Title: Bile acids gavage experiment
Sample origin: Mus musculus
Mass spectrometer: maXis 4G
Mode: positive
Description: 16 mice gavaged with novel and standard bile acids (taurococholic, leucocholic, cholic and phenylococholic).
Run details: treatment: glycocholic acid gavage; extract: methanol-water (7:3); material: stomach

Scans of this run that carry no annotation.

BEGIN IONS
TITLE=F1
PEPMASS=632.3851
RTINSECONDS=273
172.1074 6
183.1477 4
185.0910 4
211.1468 5
229.1540 100
230.1552 15
280.1608 5
295.1790 5
298.1758 11
316.1849 13
367.1885 4
427.2714 4
455.2546 5
468.2472 4
497.2761 4
512.2803 10
526.3293 11
625.3691 11
END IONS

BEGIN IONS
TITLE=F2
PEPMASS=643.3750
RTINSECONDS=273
155.0802 5
172.1086 8
182.0949 6
185.0924 7
185.1254 5
200.0985 12
207.0676 6
213.1248 4
229.1555 100
230.1591 14
298.1798 7
313.1908 9
314.1874 5
316.1829 24
512.2766 5
526.3286 14
548.2984 5
625.3701 10
END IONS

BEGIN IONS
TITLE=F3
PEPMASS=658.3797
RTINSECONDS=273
86.1038 10
120.0860 9
159.0982 11
174.0526 11
200.0991 16
207.0639 11
211.1436 9
227.1788 9
229.1553 100
237.1291 12
298.1787 17
313.1897 11
316.1865 27
355.2385 11
458.3045 15
486.2594 10
642.4200 9
656.3879 11
END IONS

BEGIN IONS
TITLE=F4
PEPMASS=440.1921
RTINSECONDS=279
84.0491 8
115.0793 6
126.1297 5
135.0055 6
145.0316 15
146.0680 5
146.1214 6
147.0829 5
166.0898 5
177.0570 100
178.0592 10
201.0540 5
230.1115 5
233.1661 8
242.1544 6
265.1546 19
320.1818 5
323.0754 5
END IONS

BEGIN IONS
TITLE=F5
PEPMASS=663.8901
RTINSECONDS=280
130.0530 12
147.0788 77
187.1488 11
215.1396 16
217.1360 14
242.1517 32
245.1275 23
246.1436 73
344.1918 42
355.2275 25
370.2033 15
440.2147 11
483.2993 14
490.2660 100
491.2664 39
579.3531 11
603.3436 28
611.3434 15
END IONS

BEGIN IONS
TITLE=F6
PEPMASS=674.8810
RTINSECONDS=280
130.0528 6
131.1189 5
147.0777 13
199.1798 5
211.1478 6
217.1395 5
227.1736 13
242.1469 11
243.1458 6
245.1258 16
246.1378 7
314.2020 5
334.1764 100
335.1761 19
340.2565 13
447.2502 11
490.2655 5
512.2449 6
END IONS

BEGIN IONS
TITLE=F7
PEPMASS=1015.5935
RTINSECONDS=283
207.0628 9
213.1187 12
325.1833 13
337.2611 12
346.1978 9
376.1861 20
462.2626 100
463.2686 54
464.2690 37
480.2775 68
481.2834 16
483.2805 10
498.2854 55
499.2817 18
516.3025 36
517.2974 18
538.2730 12
698.4006 10
END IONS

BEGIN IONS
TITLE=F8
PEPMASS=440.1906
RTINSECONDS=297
94.0776 6
107.0522 6
107.0952 6
123.0604 10
145.0300 29
177.0301 7
177.0560 100
178.0610 30
233.0738 6
237.1690 6
265.1571 6
290.1333 6
304.0680 6
307.0917 10
325.1106 12
351.0835 11
382.1314 7
400.2743 6
END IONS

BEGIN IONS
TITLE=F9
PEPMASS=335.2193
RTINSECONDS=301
89.0437 10
90.0466 5
91.0586 13
93.0761 5
105.0710 8
117.0377 30
117.0735 9
133.0652 5
134.0384 5
144.0844 22
145.0314 100
146.0297 5
149.0621 27
155.0039 6
155.0631 5
177.0564 48
178.0595 10
201.1205 5
END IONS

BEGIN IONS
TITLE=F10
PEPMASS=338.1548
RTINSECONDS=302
89.0424 6
90.0442 2
117.0367 28
118.0381 5
134.0381 7
143.0819 3
144.0838 21
145.0302 100
146.0351 12
149.0617 21
150.0661 5
155.0653 2
177.0555 56
178.0582 9
END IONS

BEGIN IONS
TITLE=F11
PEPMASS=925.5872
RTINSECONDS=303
185.0903 4
217.1151 2
245.1275 4
337.2505 3
373.2686 3
462.2631 17
463.2685 10
464.2801 3
465.2537 3
480.2717 12
481.2802 6
498.2840 10
499.2984 8
500.2836 3
516.3012 8
922.0126 100
923.0113 27
924.0138 7
END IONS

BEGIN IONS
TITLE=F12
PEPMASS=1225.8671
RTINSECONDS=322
355.2618 16
356.2640 5
373.2719 65
374.2751 18
375.2763 2
391.2823 8
392.2865 2
781.5568 3
782.5596 2
799.5710 13
800.5727 7
817.5817 100
818.5854 53
819.5880 15
820.5952 3
END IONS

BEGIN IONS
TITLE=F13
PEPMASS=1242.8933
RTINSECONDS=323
355.2620 5
373.2722 17
374.2751 4
391.2805 3
426.3190 96
427.3224 26
428.3269 3
431.2752 3
799.5720 4
800.5766 3
817.5797 100
818.5840 54
819.5875 15
820.5839 2
834.6082 47
835.6110 27
836.6127 7
839.5648 12
END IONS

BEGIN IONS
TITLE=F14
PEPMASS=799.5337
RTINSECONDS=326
110.0722 9
129.0961 5
136.0799 5
184.0760 5
213.1679 4
226.1128 5
242.1505 5
313.2253 4
355.2588 34
356.2714 5
367.1203 8
373.2671 24
389.2518 4
391.1725 5
391.2433 100
392.2533 31
400.1983 4
412.1998 4
END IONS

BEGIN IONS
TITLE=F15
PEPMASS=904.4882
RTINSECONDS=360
104.1120 21
431.2144 20
432.2207 5
490.2886 100
491.2909 26
492.2919 5
END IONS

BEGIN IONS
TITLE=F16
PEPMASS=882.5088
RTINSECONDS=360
104.1112 8
184.0748 19
450.2961 7
451.2937 2
468.3062 100
469.3080 28
470.3167 5
490.2822 5
491.2920 3
END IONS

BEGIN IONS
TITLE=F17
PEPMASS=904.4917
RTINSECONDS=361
104.1109 13
120.0819 2
431.2163 16
432.2183 5
437.1909 4
490.2212 2
490.2894 100
491.2935 24
492.2878 3
END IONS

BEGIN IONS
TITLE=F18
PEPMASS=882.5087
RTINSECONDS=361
86.1049 4
104.1104 16
120.0867 5
136.0791 3
157.1058 3
184.0743 25
258.1083 5
381.1410 3
386.1454 3
405.1544 3
431.2218 7
437.1946 5
450.2899 5
468.3071 100
469.3157 36
470.2959 4
490.2933 9
491.2977 7
END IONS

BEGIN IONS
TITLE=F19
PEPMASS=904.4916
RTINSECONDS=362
84.0530 4
104.1104 14
136.0709 7
171.1144 8
184.0714 6
191.1507 5
244.1252 5
320.1850 5
431.2152 22
437.1997 6
438.1917 5
468.2946 5
490.2874 100
491.2951 19
492.3128 6
494.3326 5
755.1561 5
784.8677 5
END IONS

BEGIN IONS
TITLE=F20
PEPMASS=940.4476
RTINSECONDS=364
86.1030 6
104.1094 12
105.1148 6
152.0730 6
184.0753 16
454.2930 4
457.2336 5
481.2408 4
500.3029 5
516.3041 44
517.3101 16
518.3202 100
519.3259 32
520.3215 6
532.2993 18
533.3051 5
540.3044 14
562.3171 6
END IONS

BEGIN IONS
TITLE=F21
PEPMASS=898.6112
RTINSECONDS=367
104.1108 9
417.2365 12
418.2407 2
476.3088 100
477.3127 22
478.3163 4
END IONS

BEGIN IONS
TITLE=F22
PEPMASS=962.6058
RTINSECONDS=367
104.1094 20
177.0515 6
184.0725 6
298.1828 7
410.2587 13
417.2311 11
454.3255 32
455.3314 10
476.3028 51
477.3053 12
481.2291 18
482.2332 14
507.3327 9
540.3057 100
541.3112 41
542.3192 17
543.3325 6
933.4810 6
END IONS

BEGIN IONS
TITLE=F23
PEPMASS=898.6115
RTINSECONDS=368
104.1104 13
120.0884 2
417.2325 15
418.2319 3
431.2197 2
452.2804 3
452.3116 3
454.2202 3
454.3249 3
474.2952 6
475.2959 2
476.3072 100
477.3117 29
478.3119 5
506.3270 2
540.3074 3
END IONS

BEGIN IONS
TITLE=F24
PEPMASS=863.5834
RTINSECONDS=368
104.1112 31
146.9791 5
184.0727 5
256.2618 4
311.2560 13
410.2652 10
434.2704 6
437.1951 6
438.1903 6
452.2831 19
452.3090 32
453.3074 8
454.2309 8
454.3256 100
455.3312 24
456.3254 5
474.2729 5
476.3126 13
END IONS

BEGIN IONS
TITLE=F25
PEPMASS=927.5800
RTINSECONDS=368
101.0737 8
104.1112 39
184.0720 14
300.1541 11
415.2252 14
452.3119 17
454.3318 14
474.2900 67
475.3065 14
476.3099 100
477.3150 9
500.3095 8
516.3071 45
517.3135 9
518.3199 60
519.3223 13
540.3047 13
924.0246 9
END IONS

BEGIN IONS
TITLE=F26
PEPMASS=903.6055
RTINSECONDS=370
104.1115 13
184.0734 8
240.1024 2
452.3110 100
453.3143 25
454.3263 22
455.3278 3
457.2268 10
466.3260 2
474.2943 2
476.3068 2
494.3212 33
495.3293 8
496.3168 2
516.3046 29
END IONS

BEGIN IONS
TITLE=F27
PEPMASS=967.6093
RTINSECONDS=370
104.1118 32
105.1159 3
184.0748 8
415.2221 7
452.3150 14
453.3163 5
457.2277 16
458.2288 4
474.2948 51
475.3001 10
476.3100 10
477.3216 4
494.3222 13
495.3232 5
516.3044 100
517.3099 23
518.3126 12
967.6056 16
END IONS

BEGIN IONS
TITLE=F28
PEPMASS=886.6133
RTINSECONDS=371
104.1106 8
184.0744 12
476.3126 3
494.3217 100
495.3257 28
496.3254 4
516.3021 3
END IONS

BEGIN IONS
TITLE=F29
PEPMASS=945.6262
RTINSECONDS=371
104.1111 20
184.0744 14
452.2552 4
452.3123 75
453.3168 22
454.3262 26
455.3243 3
474.2939 7
494.3219 100
495.3225 36
496.3319 3
508.3467 3
516.3056 6
517.3126 4
555.4236 3
586.3156 3
869.4654 3
945.6260 18
END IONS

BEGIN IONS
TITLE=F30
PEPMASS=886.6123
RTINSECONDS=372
104.1104 18
105.1116 2
184.0735 18
474.2946 4
476.3084 4
494.3207 100
495.3264 23
496.2455 2
496.3238 3
516.3046 12
517.3051 5
END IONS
